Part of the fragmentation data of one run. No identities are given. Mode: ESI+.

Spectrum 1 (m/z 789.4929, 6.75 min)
721.5045; 100 | 722.5112; 57 | 723.5102; 20 | 537.3773; 13 | 351.2098; 13 | 371.2373; 12
787.5000; 12 | 155.1046; 11 | 153.0928; 11 | 534.2381; 10 | 657.4501; 9 | 209.1309; 9
287.9472; 9 | 189.1667; 9 | 247.1817; 9 | 151.1070; 9 | 279.1677; 9 | 697.5273; 9
337.1790; 9 | 579.0139; 9 | 768.1493; 9 | 273.1615; 9

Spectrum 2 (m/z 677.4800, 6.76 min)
677.4798; 100 | 675.4294; 1 | 674.4748; 1 | 271.1750; 1 | 674.4023; 1 | 354.6563; 1
107.0842; 1 | 566.7054; 1 | 159.0821; 1

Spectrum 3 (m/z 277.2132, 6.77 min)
151.0620; 100 | 150.0540; 53 | 166.0835; 50 | 134.0610; 32 | 152.0655; 14 | 149.0196; 10
135.0616; 8 | 106.0604; 7 | 149.9765; 7 | 106.0738; 7 | 94.0996; 6 | 121.0304; 6
163.0771; 6 | 108.9983; 6 | 107.0699; 6 | 142.9262; 6 | 81.8781; 6 | 87.8659; 6
120.0829; 5 | 135.1078; 5 | 82.9867; 4 | 190.0673; 4

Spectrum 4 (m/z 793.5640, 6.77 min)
793.5600; 100 | 791.5026; 3 | 465.3349; 3 | 471.2333; 2 | 161.0974; 2 | 447.2831; 2
451.3109; 2 | 721.4932; 2 | 112.8453; 2 | 790.4728; 2 | 167.0677; 1 | 377.1605; 1
723.5229; 1 | 133.0815; 1 | 204.7979; 1 | 211.1358; 1 | 207.1494; 1 | 393.2389; 1
405.2016; 1 | 481.3792; 1 | 336.2741; 1 | 744.7697; 1

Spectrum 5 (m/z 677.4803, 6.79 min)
677.4798; 100 | 675.4384; 2 | 349.2677; 1 | 674.4293; 1 | 311.2967; 1 | 675.5305; 1
361.2233; 1 | 161.1354; 1 | 313.2697; 1 | 453.7055; 1 | 658.7659; 1 | 237.1610; 1
399.1645; 1 | 521.3144; 1 | 207.0752; 1 | 670.2892; 1 | 348.3079; 1 | 494.3170; 1
514.3143; 1 | 594.5719; 1 | 655.3965; 1 | 663.4136; 1

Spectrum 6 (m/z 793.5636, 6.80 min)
793.5633; 100 | 791.4891; 2 | 184.0769; 1 | 466.3423; 1 | 125.0915; 1 | 505.3449; 1
199.1125; 1 | 173.0997; 1 | 626.8549; 1 | 224.1413; 1 | 250.1511; 1 | 206.1234; 1
331.1779; 1 | 777.4578; 1 | 385.2635; 1 | 119.0805; 1 | 465.3268; 1 | 447.3006; 1
679.4118; 1 | 295.2143; 1 | 304.1806; 1 | 341.1972; 1

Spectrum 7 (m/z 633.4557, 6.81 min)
633.4557; 100 | 333.1714; 1 | 353.2650; 1 | 631.4161; 1 | 304.2548; 1 | 631.4745; 1
419.8959; 1 | 317.1772; 1 | 360.4252; 1 | 360.9048; 1 | 523.9340; 1 | 573.3966; 1

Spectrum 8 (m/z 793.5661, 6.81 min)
793.5657; 100 | 791.5255; 3 | 465.3378; 2 | 515.2660; 2 | 433.1582; 1 | 447.2859; 1
485.3327; 1 | 791.4877; 1 | 437.2909; 1 | 505.3401; 1 | 120.0985; 1 | 429.2623; 1
515.3510; 1 | 196.0996; 1 | 330.2384; 1 | 451.2785; 1 | 777.4410; 1 | 491.3132; 1
631.4349; 1 | 727.4684; 1 | 434.1515; 1 | 434.2523; 1

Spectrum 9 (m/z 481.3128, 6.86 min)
481.3148; 100 | 135.0433; 23 | 93.0667; 18 | 149.1281; 18 | 418.8650; 17 | 257.2438; 17
314.2767; 17 | 160.1198; 16 | 346.3106; 15 | 377.3271; 15 | 97.0997; 15 | 208.1182; 15
97.0683; 15 | 153.0830; 14 | 200.7603; 14 | 183.1116; 14 | 226.2870; 13 | 229.1828; 13
272.8217; 13 | 109.0400; 13 | 315.2811; 13 | 336.2820; 13

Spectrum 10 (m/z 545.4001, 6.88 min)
545.4004; 100 | 543.3768; 3 | 333.2390; 2 | 543.3225; 2 | 486.2953; 2 | 431.2656; 2
199.1516; 2 | 386.9158; 2 | 543.4247; 2 | 129.0724; 1 | 107.0822; 1 | 144.0576; 1
227.1190; 1 | 314.2821; 1 | 427.5200; 1 | 447.7861; 1 | 281.1699; 1

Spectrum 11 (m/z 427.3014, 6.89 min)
425.2870; 100 | 427.2990; 16

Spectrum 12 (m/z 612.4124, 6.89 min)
612.4125; 100 | 609.3931; 14 | 317.1743; 10 | 610.4026; 9 | 610.3604; 8 | 609.4459; 6
419.2564; 6 | 203.0520; 6 | 469.2965; 5 | 315.1473; 5 | 345.2066; 5 | 592.0428; 5
253.1760; 4 | 64.0334; 4 | 227.1310; 4 | 313.1972; 4 | 207.1709; 4 | 594.3433; 4
124.1236; 4 | 311.2472; 4 | 610.7239; 4 | 193.0893; 4

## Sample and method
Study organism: Homo sapiens
Acquired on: maXis
Study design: Swab samples were collected from a laptop surface and analysed by LC-MS/MS to profile surface chemistry.
Preparation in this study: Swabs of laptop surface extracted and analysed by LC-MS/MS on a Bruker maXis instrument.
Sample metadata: setting: laptop surface; material: laptop surface swab
Dataset: laptop v3
Keywords: Laptop
MassIVE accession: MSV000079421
